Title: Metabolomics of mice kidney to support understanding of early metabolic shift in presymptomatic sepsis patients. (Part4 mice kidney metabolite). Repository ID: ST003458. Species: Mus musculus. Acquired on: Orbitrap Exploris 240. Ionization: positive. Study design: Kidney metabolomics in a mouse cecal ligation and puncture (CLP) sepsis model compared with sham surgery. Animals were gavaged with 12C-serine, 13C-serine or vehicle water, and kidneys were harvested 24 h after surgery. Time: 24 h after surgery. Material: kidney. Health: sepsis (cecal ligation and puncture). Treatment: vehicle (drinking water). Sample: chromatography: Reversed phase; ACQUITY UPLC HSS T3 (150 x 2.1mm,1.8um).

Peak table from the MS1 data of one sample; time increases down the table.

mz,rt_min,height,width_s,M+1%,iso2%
787.432,6.27,7.1e5,3,-,-
425.246,6.27,6.6e5,3,-,-
363.243,6.27,6.0e5,3,-,-
668.344,6.27,5.3e5,5,73,-
336.203,6.27,5.1e5,3,-,-
663.890,6.27,4.4e5,3,71,-
282.142,6.27,4.4e5,4,-,-
260.161,6.27,4.0e5,4,-,-
423.259,6.27,3.8e5,4,-,-
581.337,6.27,3.3e5,7,-,-
423.230,6.28,2.1e6,3,70,-
378.248,6.28,1.8e6,3,44,-
432.733,6.28,1.1e6,3,-,-
502.324,6.28,1.0e6,3,-,-
356.224,6.28,7.6e5,3,-,-
450.272,6.28,7.4e5,2,-,-
627.383,6.28,7.0e5,3,-,-
711.440,6.28,5.0e5,3,-,-
718.389,6.28,4.9e5,3,-,-
513.340,6.28,4.8e5,3,-,-
209.138,6.28,4.2e5,3,-,-
536.810,6.28,3.5e5,3,-,-
359.229,6.29,1.9e6,3,20,-
724.926,6.29,1.8e6,3,66,-
581.989,6.29,1.2e6,3,119,-
320.164,6.29,1.2e6,3,-,-
316.187,6.29,1.2e6,3,-,-
329.218,6.29,1.2e6,3,-,-
297.143,6.29,7.9e5,3,-,-
451.267,6.29,7.9e5,3,-,-
524.266,6.29,6.1e5,3,-,-
381.211,6.29,5.4e5,3,-,-
729.383,6.29,5.2e5,3,64,-
560.666,6.29,4.9e5,3,-,-
548.635,6.29,4.9e5,5,-,-
488.321,6.29,4.5e5,4,-,-
357.213,6.29,4.2e5,3,-,-
492.318,6.30,1.9e6,3,32,-
532.292,6.30,1.7e6,3,64,-
430.266,6.30,1.6e6,3,-,-
